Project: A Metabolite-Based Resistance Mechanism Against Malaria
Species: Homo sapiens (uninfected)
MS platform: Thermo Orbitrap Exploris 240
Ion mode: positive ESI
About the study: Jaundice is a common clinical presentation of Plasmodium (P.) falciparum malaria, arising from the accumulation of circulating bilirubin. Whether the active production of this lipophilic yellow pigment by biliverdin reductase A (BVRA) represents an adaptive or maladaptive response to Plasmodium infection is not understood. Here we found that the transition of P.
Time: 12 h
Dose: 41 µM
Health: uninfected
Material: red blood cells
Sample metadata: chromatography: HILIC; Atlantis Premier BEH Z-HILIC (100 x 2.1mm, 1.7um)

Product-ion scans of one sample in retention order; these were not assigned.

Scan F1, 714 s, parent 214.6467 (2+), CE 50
strong (>30%): 70.0653 84.0808 90.0550 147.6130 152.0707 228.1709 294.2185
medium (5-30%): 67.0544 86.6659 92.0780 111.9329 113.2162 158.0166 169.0967 191.6433 214.6480 228.4237 357.2521

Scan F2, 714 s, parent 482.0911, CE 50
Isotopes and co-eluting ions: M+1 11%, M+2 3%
strong (>30%): 62.9749 89.0597 137.0454 144.0585 333.9607

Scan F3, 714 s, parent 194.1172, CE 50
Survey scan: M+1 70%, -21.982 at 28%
strong (>30%): 135.0441 194.1174
medium (5-30%): 58.0652 101.0956 107.0493

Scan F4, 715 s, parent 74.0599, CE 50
strong (>30%): 46.0651
medium (5-30%): 74.0600

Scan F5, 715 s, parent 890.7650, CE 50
strong (>30%): 965.6533 4771.8462

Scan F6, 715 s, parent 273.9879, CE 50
strong (>30%): 54.6048 105.6234 137.0512 228.4181

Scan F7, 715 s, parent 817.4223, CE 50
strong (>30%): 164.4183 227.3168 339.9659 395.5695

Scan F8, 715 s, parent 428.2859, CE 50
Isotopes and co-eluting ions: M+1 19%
strong (>30%): 70.0652 84.0808 99.1059 136.0621 138.1347 142.0869 209.2067 272.9696 428.2883
medium (5-30%): 61.8913 85.9009

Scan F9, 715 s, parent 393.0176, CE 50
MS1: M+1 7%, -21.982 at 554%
strong (>30%): 50.9264 53.9329 130.0805 142.9484 181.0098 256.9796 322.2545

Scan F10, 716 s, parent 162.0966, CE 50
strong (>30%): 115.0880
medium (5-30%): 77.0699 87.0741 98.0614 129.0558 162.0965

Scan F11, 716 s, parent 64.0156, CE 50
strong (>30%): 50.6083 54.9150 60.5822

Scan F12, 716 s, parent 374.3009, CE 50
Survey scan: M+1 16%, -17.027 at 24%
strong (>30%): 51.6371 53.4705 67.3523 179.0369 254.6970

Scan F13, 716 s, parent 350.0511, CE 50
strong (>30%): 137.0458 138.0500
medium (5-30%): 97.0284 98.0319

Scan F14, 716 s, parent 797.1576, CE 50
strong (>30%): 1282.3053 3706.2290 5327.3423

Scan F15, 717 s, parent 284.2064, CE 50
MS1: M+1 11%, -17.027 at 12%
strong (>30%): 52.8771 59.1409 116.8690 149.6396

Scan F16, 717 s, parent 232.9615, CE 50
strong (>30%): 62.7289 71.0725 88.7272 97.0284 130.4536

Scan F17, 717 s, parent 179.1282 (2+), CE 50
strong (>30%): 70.0651 84.0807 228.1709
medium (5-30%): 56.0493 58.0652 59.0729 60.0810 67.0540 85.0649 92.0781 96.0807 97.0885 124.0763 142.0862 147.6125 152.0707 169.0975 179.1295 183.1505 229.1535 340.2220
weak (<5%): 54.8407 57.0699 59.0492 69.0342 79.7956 113.6002 135.7554

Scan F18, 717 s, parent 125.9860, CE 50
strong (>30%): 108.0442
medium (5-30%): 84.9600

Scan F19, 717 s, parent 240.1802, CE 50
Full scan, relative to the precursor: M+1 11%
strong (>30%): 55.6642 79.1213 88.3479 88.7558 146.9646 186.4927 197.5146 235.1138

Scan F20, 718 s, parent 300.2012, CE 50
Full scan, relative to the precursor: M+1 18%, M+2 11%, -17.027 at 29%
strong (>30%): 84.4329 93.5666 225.7141

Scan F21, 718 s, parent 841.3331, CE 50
strong (>30%): 431.5582 602.1590

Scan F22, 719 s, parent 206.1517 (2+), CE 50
strong (>30%): 58.0651 84.0807 206.1518
medium (5-30%): 60.0807 70.0652 128.1069 138.0912 184.1571 241.1544
weak (<5%): 59.0728 59.2339 122.8396 128.0951 130.0868 130.9123 144.1378 183.1495 222.9901 240.1724 242.1568

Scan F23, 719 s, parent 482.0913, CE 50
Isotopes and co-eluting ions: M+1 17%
strong (>30%): 55.9948 89.0596 123.9750 175.9908

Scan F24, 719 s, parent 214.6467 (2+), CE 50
strong (>30%): 56.0248 65.7972 100.2962 128.7573 167.6174

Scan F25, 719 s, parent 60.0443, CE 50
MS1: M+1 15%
strong (>30%): 43.0178 60.0443
weak (<5%): 42.0338 47.4826

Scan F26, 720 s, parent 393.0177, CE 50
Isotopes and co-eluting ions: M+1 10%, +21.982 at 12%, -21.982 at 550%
strong (>30%): 90.1031 124.9373 135.8630 142.9484 181.0107 186.0459 258.0327 322.2501

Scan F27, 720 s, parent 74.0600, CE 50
strong (>30%): 46.0651
medium (5-30%): 74.0601

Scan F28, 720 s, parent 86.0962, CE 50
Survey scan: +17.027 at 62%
strong (>30%): 86.0963
medium (5-30%): 40.9472

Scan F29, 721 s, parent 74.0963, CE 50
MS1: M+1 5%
strong (>30%): 74.0963
medium (5-30%): 46.0650

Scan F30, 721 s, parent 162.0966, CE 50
strong (>30%): 115.0880
medium (5-30%): 87.0739 98.0616 100.0774 162.0971

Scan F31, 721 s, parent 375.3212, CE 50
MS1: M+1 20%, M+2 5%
strong (>30%): 56.2145 77.4282 84.1357 87.5788 92.6208 108.5686

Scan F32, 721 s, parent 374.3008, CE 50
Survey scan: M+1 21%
strong (>30%): 73.5769 73.7522 95.1312 132.7125 138.5829 151.2960 172.4555 210.2042 261.7155

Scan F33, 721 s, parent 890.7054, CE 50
strong (>30%): 491.3066

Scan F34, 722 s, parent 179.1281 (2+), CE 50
strong (>30%): 70.0651 84.0806 179.1299 228.1706
medium (5-30%): 67.0543 92.0782 147.6130 152.0696 229.1556

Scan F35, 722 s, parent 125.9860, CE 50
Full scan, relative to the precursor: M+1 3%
strong (>30%): 108.0440
medium (5-30%): 50.0035

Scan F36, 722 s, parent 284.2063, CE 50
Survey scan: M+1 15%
strong (>30%): 58.9389 79.9354 103.8522 155.1962

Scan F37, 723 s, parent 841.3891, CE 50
strong (>30%): 412.3280 436.9805 445.4557 450.8980 469.2799 538.2831 546.6169 551.0638 563.3143 587.1750 701.1500 722.3270 746.2234 791.6285 809.2998 823.0723

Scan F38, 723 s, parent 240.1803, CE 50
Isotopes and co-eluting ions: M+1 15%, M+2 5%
strong (>30%): 55.0055 79.2887 118.4224 168.0456 175.7300

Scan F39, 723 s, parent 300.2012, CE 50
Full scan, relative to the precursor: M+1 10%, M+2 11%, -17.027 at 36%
strong (>30%): 111.0936

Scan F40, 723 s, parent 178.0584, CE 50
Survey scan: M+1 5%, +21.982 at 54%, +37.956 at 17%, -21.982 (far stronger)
strong (>30%): 55.4612 72.2387 178.0569

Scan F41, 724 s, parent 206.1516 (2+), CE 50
strong (>30%): 58.0651 84.0807 206.1519
medium (5-30%): 60.0806 70.0651 184.1566 241.1546
weak (<5%): 56.0495 81.0331 126.9612 128.1074 183.0091 183.1490 359.7762

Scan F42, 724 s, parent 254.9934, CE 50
strong (>30%): 107.9711 114.0466 155.9982 164.9999 171.0381 206.0249

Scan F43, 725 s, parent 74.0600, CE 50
strong (>30%): 46.0651
medium (5-30%): 74.0602

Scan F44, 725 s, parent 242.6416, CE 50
strong (>30%): 58.0651 74.4117 75.9874 84.0811 179.6759

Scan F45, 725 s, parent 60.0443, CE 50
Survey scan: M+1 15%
strong (>30%): 43.0178 60.0444
weak (<5%): 42.0338

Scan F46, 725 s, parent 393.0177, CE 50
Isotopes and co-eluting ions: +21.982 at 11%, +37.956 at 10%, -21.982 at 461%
strong (>30%): 63.9770 80.1137 82.9275 96.9960 142.9485 181.0114 221.9844 256.9801 322.2510

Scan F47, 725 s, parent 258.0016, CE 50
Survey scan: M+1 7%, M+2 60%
strong (>30%): 81.1755 168.0073 168.9914 228.4307
medium (5-30%): 65.2670

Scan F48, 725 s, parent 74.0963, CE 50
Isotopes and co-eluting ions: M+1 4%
strong (>30%): 74.0964
medium (5-30%): 46.0651

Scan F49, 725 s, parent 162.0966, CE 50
strong (>30%): 115.0880
medium (5-30%): 87.0736 98.0614 100.0770 162.0966
weak (<5%): 86.0658

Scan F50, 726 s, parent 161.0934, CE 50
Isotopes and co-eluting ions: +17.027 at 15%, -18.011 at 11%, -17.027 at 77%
strong (>30%): 114.0846
medium (5-30%): 77.9224 83.9539 99.0743 115.0883

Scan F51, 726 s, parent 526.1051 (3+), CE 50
strong (>30%): 165.1519 211.8626 235.3791 263.1694 565.9127 1192.7070 1425.6348
